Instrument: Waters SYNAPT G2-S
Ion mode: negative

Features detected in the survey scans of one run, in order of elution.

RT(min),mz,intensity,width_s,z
17.01,267.159,5.3e2,160,-
17.01,157.910,5.1e2,207,-
17.06,209.087,4.6e2,162,-
17.06,356.152,3.9e2,78,-
17.06,339.247,3.8e2,139,-
17.11,245.087,3.5e2,58,-
17.11,299.184,3.0e2,15,-
17.16,909.607,5.3e2,82,1
17.16,666.015,4.2e2,61,-
17.16,923.637,3.4e2,41,-
17.16,656.840,3.4e2,18,-
17.21,980.794,5.3e2,21,-
17.21,741.443,3.0e2,61,-
17.26,990.711,4.1e2,38,-
17.26,353.207,3.8e2,23,-
17.26,474.265,3.0e2,32,-
17.31,98.951,3.9e2,32,-
17.31,301.213,3.1e2,64,-
17.36,243.199,6.0e2,359,-
17.36,1032.861,5.8e2,14,1
17.36,341.195,5.5e2,32,-
17.36,128.939,5.1e2,364,-
17.36,1006.851,4.9e2,29,-
17.36,1055.783,3.3e2,32,-
17.36,439.362,3.1e2,84,-
17.44,500.827,6.1e2,70,-
17.44,332.916,5.6e2,131,-
17.44,637.549,5.5e2,41,-
17.44,1018.851,4.5e2,20,-
17.44,249.035,4.4e2,43,-
17.44,405.254,4.2e2,191,-
17.44,485.257,4.0e2,32,-
17.44,365.188,3.7e2,75,-
17.44,182.015,2.9e2,23,-
17.44,729.623,2.8e2,44,-
17.49,1046.876,4.9e2,21,-
17.49,339.247,3.8e2,139,-
17.49,237.912,3.8e2,87,-
17.49,337.159,3.4e2,35,-
17.49,267.233,3.1e2,29,-
17.49,255.922,3.1e2,26,-
17.49,1032.869,3.0e2,15,-
17.49,817.450,2.5e2,37,-
17.54,267.197,4.9e2,363,-
17.54,348.946,4.1e2,104,-
17.54,492.332,3.6e2,32,-
17.54,298.127,3.4e2,46,-
17.54,299.146,3.0e2,35,-
17.54,772.430,2.9e2,58,-
17.59,269.139,5.4e2,119,-
17.59,208.992,4.2e2,154,-
17.59,1051.868,3.8e2,29,-
17.64,1002.857,5.0e2,15,-
17.64,445.128,3.4e2,76,-
17.64,327.212,3.1e2,116,-
17.64,201.971,2.8e2,20,-
17.64,298.955,2.5e2,34,-
17.69,1061.742,6.0e2,90,1
17.69,367.349,5.1e2,131,-
17.69,211.139,3.9e2,119,-
17.69,365.226,3.8e2,70,-
17.69,879.595,3.8e2,67,-
17.69,213.060,3.7e2,38,-
17.69,796.674,3.6e2,21,-
17.69,1038.864,3.2e2,26,-
17.69,369.118,3.1e2,40,-
17.74,242.085,5.3e2,335,-
17.74,491.318,4.9e2,90,-
17.74,243.162,2.9e2,24,-
17.79,270.209,5.5e2,122,-
17.79,612.274,4.3e2,145,-
17.79,351.176,3.8e2,107,-
17.79,365.188,3.7e2,75,-
17.79,529.398,3.3e2,46,-
17.79,426.906,3.1e2,29,-
17.79,453.376,3.1e2,70,-
17.92,754.604,3.6e2,50,-
17.92,169.096,3.2e2,26,-
17.92,224.133,3.1e2,32,-
17.92,656.842,3.0e2,29,-
17.92,286.143,2.9e2,23,-
17.97,807.567,4.3e2,34,-
17.97,942.565,4.2e2,149,-
17.97,1088.922,4.1e2,23,-
17.97,652.758,4.1e2,23,-
17.97,492.338,4.0e2,35,-
17.97,395.377,4.0e2,64,-
17.97,117.930,3.9e2,34,-
17.97,728.589,3.2e2,70,-
17.97,469.264,3.0e2,43,-
17.97,98.951,2.8e2,35,-
17.97,269.249,2.7e2,26,-
18.02,267.146,6.1e2,239,-
18.02,792.433,4.4e2,134,-
18.02,381.363,4.1e2,78,-
18.02,350.938,3.8e2,43,-
18.02,573.402,3.6e2,69,-
18.02,655.378,3.4e2,64,-
18.07,425.242,4.9e2,133,-
18.07,569.269,4.3e2,64,-
18.07,691.491,4.2e2,92,-
18.07,640.411,3.7e2,73,-
18.07,363.212,3.7e2,119,-
18.07,278.145,3.1e2,55,-
18.07,387.102,3.0e2,55,-
18.12,594.810,4.0e2,49,-
18.12,215.042,2.7e2,64,-
18.12,416.881,2.7e2,18,-
18.12,187.141,2.7e2,26,-
18.17,1104.782,4.8e2,98,-
18.17,313.198,3.7e2,41,-
18.17,166.041,3.6e2,110,-
18.17,411.335,3.3e2,35,-
18.17,281.103,3.2e2,29,-
18.17,152.044,2.9e2,32,-
18.17,341.135,2.5e2,26,-
18.22,421.212,4.4e2,95,-
18.22,353.133,4.3e2,119,-
18.22,344.955,3.7e2,111,-
18.22,519.345,3.6e2,43,-
18.22,323.148,3.4e2,38,-
18.22,278.829,3.2e2,23,-
18.27,251.167,4.3e2,116,-
18.27,683.379,4.0e2,87,-
18.27,610.524,3.9e2,148,-
18.27,509.123,3.6e2,104,-
18.27,879.597,3.5e2,58,-
18.27,349.233,3.5e2,44,-
18.27,710.581,3.2e2,61,-
18.27,394.166,3.0e2,26,-
18.27,69.008,2.7e2,35,-
18.33,291.077,4.4e2,142,-
18.33,298.244,3.7e2,110,-
18.33,533.263,3.7e2,134,-
18.33,481.405,3.6e2,105,-
18.33,161.011,3.3e2,49,-
18.33,296.949,3.3e2,64,-
18.33,167.042,3.2e2,35,-
18.33,180.085,2.9e2,26,-
18.40,207.000,5.6e2,235,-
18.40,197.161,4.8e2,350,-
18.40,503.296,4.2e2,148,-
18.40,193.059,3.8e2,14,-
18.40,1064.558,3.5e2,93,-
18.40,141.011,3.4e2,105,-
18.40,329.228,2.5e2,26,-
18.45,223.104,4.1e2,26,-
18.45,558.780,3.9e2,78,-
18.45,362.160,3.5e2,44,-
18.45,474.266,3.4e2,79,-
18.45,355.241,3.3e2,20,-
18.45,393.219,2.8e2,23,-
18.45,730.388,2.8e2,18,-
18.50,222.845,5.4e2,209,-
18.50,441.185,4.8e2,159,-
18.50,171.056,4.4e2,148,-
18.50,321.239,3.4e2,38,-
18.50,154.915,3.2e2,41,-
18.50,817.452,3.1e2,26,-
18.50,336.222,3.0e2,49,-
18.50,516.307,2.9e2,29,-
18.56,200.865,5.6e2,264,-
18.56,220.970,4.9e2,84,-
18.56,395.305,4.8e2,206,-
18.56,229.149,4.0e2,93,-
18.56,225.154,3.8e2,119,-
18.56,382.166,3.1e2,78,-
18.56,835.422,2.8e2,49,-
18.56,756.615,2.7e2,23,-
18.56,966.580,2.6e2,21,-
18.61,117.939,5.1e2,116,-
18.61,283.153,4.1e2,130,-
18.61,411.307,4.0e2,130,-
18.61,730.767,2.6e2,26,-
18.66,383.133,5.7e2,67,-
18.66,160.924,5.4e2,108,-
18.66,477.304,4.4e2,61,-
18.66,429.271,3.9e2,35,-
18.66,365.145,3.8e2,73,-
18.66,280.966,3.5e2,46,-
18.66,560.777,3.0e2,32,-
18.66,251.097,3.0e2,32,-
18.66,759.563,2.8e2,61,-
18.71,94.937,5.8e2,134,-
18.71,286.860,5.8e2,198,-
18.71,218.879,5.7e2,183,-
18.71,356.153,4.0e2,46,-
18.71,377.151,4.0e2,78,-
18.71,356.838,3.7e2,35,-
18.71,652.761,3.5e2,35,-
18.71,224.133,3.5e2,66,-
18.71,223.989,3.4e2,43,-
18.71,186.001,3.3e2,35,-
18.71,471.312,3.3e2,92,-
18.71,278.142,3.0e2,41,-
18.76,485.326,4.0e2,116,-
18.76,729.626,3.7e2,64,-
18.76,199.104,3.6e2,44,-
18.76,247.173,3.4e2,108,-
18.76,282.957,3.1e2,49,-
18.76,738.608,3.0e2,35,-
18.76,669.415,2.8e2,61,-
18.81,491.333,5.7e2,52,-
18.81,151.049,5.3e2,258,-
18.81,216.941,4.8e2,219,-
18.81,351.130,4.7e2,119,-
18.81,138.113,3.6e2,17,-
18.81,243.954,3.3e2,26,-
18.81,492.337,3.2e2,32,-
18.81,369.119,3.1e2,58,-
18.81,299.185,2.7e2,35,-
18.81,298.154,2.4e2,23,-
18.89,230.991,5.5e2,209,-
18.89,473.288,4.8e2,67,-
18.89,314.947,4.2e2,40,-
18.89,666.016,4.1e2,90,-
18.89,207.110,4.0e2,90,-
18.89,320.967,4.0e2,81,-
18.89,267.234,3.5e2,61,-
18.89,723.526,3.5e2,107,-
18.89,263.132,3.2e2,58,-
18.89,285.133,3.1e2,52,-
18.89,255.125,2.8e2,26,-
18.89,209.161,2.5e2,23,-
18.94,919.636,5.9e2,29,-
18.94,196.972,4.8e2,119,-
18.94,709.515,4.6e2,29,-
18.94,667.471,4.2e2,136,-
18.94,228.165,4.0e2,75,-
18.94,299.199,3.3e2,26,-
18.94,313.175,3.0e2,26,-
18.94,351.174,2.9e2,35,-
18.99,249.035,5.4e2,98,-
18.99,244.988,4.6e2,125,-
19.04,288.857,5.8e2,198,-
19.04,146.994,5.3e2,286,-
19.04,220.876,5.0e2,90,-
19.04,323.103,4.6e2,148,-
19.04,667.475,3.8e2,41,-
19.04,213.061,3.7e2,58,-
19.04,243.163,3.2e2,44,-
19.04,337.159,2.8e2,32,-
19.09,322.209,4.6e2,105,-
19.09,214.150,4.4e2,64,-
19.09,570.804,3.8e2,119,-
19.09,737.542,3.3e2,32,-
19.09,342.964,3.3e2,46,-
19.09,411.334,2.8e2,32,-
19.14,366.866,5.5e2,194,-
19.14,251.133,4.1e2,12,-
19.14,275.166,3.6e2,44,-
19.14,255.925,3.0e2,43,-
19.14,653.457,2.6e2,35,-
19.19,365.226,3.9e2,47,-
19.19,367.349,3.8e2,15,-
19.19,397.151,3.5e2,53,-
19.19,171.111,2.8e2,21,-
19.24,502.826,4.5e2,165,-
19.24,161.902,4.3e2,145,-
19.24,281.105,4.0e2,17,-
19.24,951.598,3.9e2,93,-
19.24,323.905,3.7e2,52,-
19.24,694.735,3.1e2,32,-
19.24,626.758,2.9e2,14,-
19.24,190.895,2.9e2,32,-
19.24,138.114,2.7e2,23,-
19.29,636.787,5.4e2,197,-
19.29,164.903,5.0e2,84,-
19.29,206.948,4.8e2,58,-
19.29,200.946,4.5e2,104,-
19.29,584.781,4.2e2,52,-
19.29,782.774,4.0e2,17,-
19.29,652.760,3.6e2,26,-
19.29,416.880,3.5e2,32,-
19.37,172.950,5.7e2,241,-
19.37,580.835,5.3e2,26,-
19.37,203.947,5.2e2,87,-
19.37,528.826,5.2e2,14,-
19.37,630.847,5.1e2,14,-
19.37,798.746,5.0e2,17,-
19.37,596.805,4.8e2,17,-
19.37,698.824,4.5e2,14,-
19.37,392.865,4.3e2,14,-
19.37,367.897,3.5e2,17,-
19.37,704.773,3.5e2,29,-
19.37,292.947,3.3e2,17,-
19.37,542.803,3.2e2,14,-
19.37,538.855,3.2e2,14,-
19.37,356.153,3.0e2,20,-
19.37,232.991,2.5e2,17,-
19.42,688.787,6.0e2,14,-
19.42,484.851,5.9e2,14,-
19.42,265.952,5.9e2,23,-
19.42,610.780,5.4e2,17,-
19.42,428.945,5.1e2,17,-
19.42,496.925,5.0e2,14,-
19.42,514.869,4.8e2,15,-
19.42,469.887,4.4e2,14,-
19.42,358.928,3.8e2,14,-
19.42,772.742,3.4e2,14,-
19.42,720.738,2.8e2,14,-
19.42,299.916,2.8e2,20,-
19.47,446.887,6.1e2,18,-
19.47,582.847,4.2e2,15,-
19.47,268.955,3.9e2,12,-
19.47,430.911,3.7e2,12,-
19.47,145.001,1.8e2,18,-
19.52,1065.561,4.5e2,34,-
19.52,352.909,4.0e2,21,-
19.52,336.935,3.3e2,15,-
19.52,270.989,2.1e2,18,-
19.57,130.994,5.9e2,29,-
19.57,805.346,3.7e2,24,-
19.57,132.991,2.3e2,15,-
19.57,792.434,1.9e2,15,-
19.62,214.056,1.7e2,15,-
